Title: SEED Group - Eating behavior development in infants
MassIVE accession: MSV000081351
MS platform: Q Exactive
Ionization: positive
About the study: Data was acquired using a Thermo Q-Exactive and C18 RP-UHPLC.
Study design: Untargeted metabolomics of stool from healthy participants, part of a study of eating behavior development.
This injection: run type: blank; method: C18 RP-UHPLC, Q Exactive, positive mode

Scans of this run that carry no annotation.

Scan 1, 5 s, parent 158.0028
125.002[100] 97.008[46] 106.992[44] 78.997[8] 128.951[8] 55.935[7] 112.112[6] 146.961[5] 135.945[4] 153.956[3]

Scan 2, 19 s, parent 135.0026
84.960[100] 102.970[22] 120.024[20] 111.023[15] 97.008[12] 56.965[11] 122.019[11] 120.981[10] 113.019[4] 97.023[3]

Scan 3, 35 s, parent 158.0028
125.002[100] 97.008[45] 106.992[45] 78.997[9] 128.951[5] 55.935[5] 146.961[4] 135.945[3] 84.960[2]

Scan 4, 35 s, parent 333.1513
333.152[100] 135.003[21] 227.201[18] 84.960[8] 310.377[8] 319.383[4] 149.060[3] 329.895[3] 302.897[3] 236.967[3]

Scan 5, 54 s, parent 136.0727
84.960[100] 136.075[28] 133.979[25] 102.970[23] 56.965[19] 128.019[14] 120.981[10] 124.974[6] 88.953[4] 97.008[4]

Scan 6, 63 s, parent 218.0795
200.128[100] 84.960[34] 194.943[32] 218.080[30] 191.941[28] 200.946[20] 200.164[12] 182.936[10] 200.926[10] 149.012[9]

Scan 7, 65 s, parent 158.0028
125.002[100] 97.008[45] 106.992[43] 78.997[8] 128.951[5] 55.935[5] 146.961[4] 135.945[2] 84.960[2]

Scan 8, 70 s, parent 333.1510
333.152[100] 227.201[23] 135.003[21] 84.960[8] 310.379[4] 149.060[4] 293.890[3] 319.383[3] 317.372[3] 302.896[2]

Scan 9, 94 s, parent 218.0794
200.128[100] 84.960[37] 191.941[34] 194.943[34] 218.081[32] 200.947[25] 200.165[14] 149.012[11] 182.936[11] 200.926[11]

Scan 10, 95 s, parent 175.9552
125.003[100] 106.992[39] 97.008[24] 158.003[23] 84.960[20] 149.012[15] 163.963[15] 56.965[10] 172.968[7] 128.951[5]

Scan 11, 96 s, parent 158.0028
125.002[100] 97.008[45] 106.992[42] 78.997[8] 128.951[6] 55.935[5] 146.961[3] 135.945[3] 84.960[2]

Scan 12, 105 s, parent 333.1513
333.152[100] 227.200[26] 135.003[24] 84.960[4] 302.893[3] 321.885[3] 329.891[3] 320.882[3] 319.382[3] 294.930[2]

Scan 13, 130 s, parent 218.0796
200.128[100] 84.960[28] 218.081[26] 191.941[21] 194.944[19] 200.946[14] 149.012[10] 200.165[10] 200.926[9] 180.931[8]

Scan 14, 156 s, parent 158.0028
125.002[100] 97.008[43] 106.992[42] 78.997[8] 128.951[2] 55.935[2]

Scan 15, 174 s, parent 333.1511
333.152[100] 227.200[28] 135.003[21] 320.885[5] 84.960[4] 149.060[4] 269.143[3] 319.382[3] 310.379[3] 236.965[3]

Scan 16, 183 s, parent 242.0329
84.960[100] 203.934[35] 212.939[35] 218.947[32] 236.959[28] 199.996[22] 226.937[21] 197.011[21] 217.931[20] 191.022[16]

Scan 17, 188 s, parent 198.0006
174.985[100] 198.001[36] 125.002[13] 156.974[8] 158.003[6] 106.992[6] 84.960[6] 179.990[4] 176.013[3] 175.956[3]

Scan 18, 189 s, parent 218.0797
200.128[100] 218.081[27] 84.960[24] 149.012[12] 191.941[12] 194.944[10] 200.165[10] 200.947[8] 199.997[8] 172.953[7]

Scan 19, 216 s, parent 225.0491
184.969[100] 193.946[26] 84.960[21] 162.007[19] 174.985[11] 143.997[9] 161.047[9] 202.035[8] 193.028[8] 207.985[7]

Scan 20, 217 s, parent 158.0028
125.002[100] 97.008[44] 106.992[42] 78.997[8] 84.960[2]

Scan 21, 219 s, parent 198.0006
174.985[100] 198.001[34] 125.003[21] 158.003[10] 106.992[9] 156.974[8] 84.960[6] 176.013[5] 175.955[4] 97.008[4]

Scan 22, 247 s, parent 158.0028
125.002[100] 97.008[44] 106.992[42] 78.997[8] 84.960[3] 148.018[2]

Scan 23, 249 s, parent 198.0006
174.985[100] 198.001[36] 125.002[34] 158.003[17] 106.992[15] 84.960[9] 176.013[9] 156.974[7] 97.008[6] 175.955[5]

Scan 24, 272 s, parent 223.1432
176.981[100] 199.996[86] 194.991[20] 113.964[17] 159.969[15] 155.975[12] 141.959[10] 223.143[9] 195.149[9] 177.956[8]

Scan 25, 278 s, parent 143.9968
84.960[100] 79.018[57] 121.966[31] 88.023[29] 102.970[20] 120.024[9] 56.965[9] 70.013[9] 120.981[8] 122.019[8]

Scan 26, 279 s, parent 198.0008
174.985[100] 125.003[48] 198.001[39] 158.003[24] 106.992[21] 176.013[14] 84.960[13] 97.008[8] 156.974[7] 175.955[6]

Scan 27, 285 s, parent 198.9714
125.003[100] 158.003[45] 106.992[44] 174.985[41] 176.013[25] 84.960[19] 97.008[15] 175.956[9] 176.981[9] 74.097[7]

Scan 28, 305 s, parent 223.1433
176.981[100] 199.996[90] 113.964[19] 194.991[17] 159.969[17] 141.959[14] 155.975[13] 223.143[8] 200.972[8] 177.956[7]

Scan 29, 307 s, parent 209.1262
84.960[100] 143.997[33] 102.970[22] 125.986[13] 209.126[10] 120.981[9] 186.965[8] 184.969[8] 112.076[5] 85.963[5]

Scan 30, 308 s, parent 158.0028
125.003[100] 97.008[44] 106.992[41] 78.997[8] 112.112[5] 84.960[4] 112.076[4] 102.091[4] 90.977[4] 56.965[3]

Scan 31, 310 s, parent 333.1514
333.152[100] 135.003[53] 227.201[37] 149.060[7] 236.966[4] 136.007[3] 209.850[3] 140.093[3]

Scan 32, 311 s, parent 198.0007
174.985[100] 125.003[76] 198.001[39] 106.992[37] 158.003[32] 84.960[22] 176.013[17] 97.008[11] 170.117[8] 180.102[8]

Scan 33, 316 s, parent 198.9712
125.003[100] 106.992[45] 158.003[43] 174.985[27] 176.013[24] 97.008[16] 84.960[16] 74.097[10] 175.956[9] 176.981[8]

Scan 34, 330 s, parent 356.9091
90.977[100] 220.935[54] 288.921[21] 320.859[5] 220.955[3] 73.029[3] 89.060[2]

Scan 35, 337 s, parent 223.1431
176.981[100] 199.996[87] 113.964[27] 159.969[23] 155.975[22] 194.991[17] 141.958[17] 177.956[14] 200.972[12] 181.133[12]

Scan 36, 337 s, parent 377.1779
377.178[100] 227.201[80] 290.897[39] 308.906[34] 90.976[5] 360.031[3] 101.028[3]

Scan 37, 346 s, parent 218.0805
200.128[100] 218.081[30] 84.960[9] 199.997[9] 172.952[9] 200.165[8] 95.049[5] 84.081[4] 149.012[3] 190.085[3]

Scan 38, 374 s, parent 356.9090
90.977[100] 220.935[56] 288.921[19] 89.060[3] 320.858[2] 288.951[2]

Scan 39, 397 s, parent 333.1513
333.152[100] 135.003[48] 227.200[44] 149.060[12] 236.966[5] 281.797[4] 86.973[3]

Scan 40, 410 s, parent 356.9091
90.977[100] 220.934[68] 288.922[20] 320.859[6]

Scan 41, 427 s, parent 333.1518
333.152[100] 135.003[25] 227.201[25] 149.060[11] 129.988[6] 264.867[4] 90.977[4] 85.893[3] 135.931[3] 54.026[2]

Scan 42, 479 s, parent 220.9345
90.977[100] 80.948[15] 95.049[6] 202.087[5] 174.090[4] 134.097[4] 150.005[4] 208.929[4] 95.968[4] 180.065[4]

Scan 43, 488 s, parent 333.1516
333.152[100] 227.200[20] 129.987[16] 291.865[4] 309.877[4] 286.860[4] 90.977[3] 276.160[3] 308.016[3] 62.982[2]

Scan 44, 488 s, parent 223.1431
155.975[100] 177.956[62] 200.972[56] 156.984[26] 137.964[19] 113.964[17] 132.959[15] 174.993[15] 141.958[14] 159.968[12]

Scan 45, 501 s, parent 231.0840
184.889[100] 231.083[21] 185.889[13] 148.087[6] 90.977[5] 121.064[5] 75.044[5] 214.143[4] 86.097[4] 84.081[3]

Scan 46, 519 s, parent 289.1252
289.126[100] 90.977[19] 184.888[14] 107.967[5] 267.836[4] 201.943[3] 60.012[3]

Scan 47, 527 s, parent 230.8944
184.889[100] 212.129[6] 148.087[5] 90.977[5] 75.044[4] 64.075[4]

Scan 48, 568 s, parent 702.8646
226.951[100] 158.964[57] 90.977[54] 362.926[5] 79.903[4]
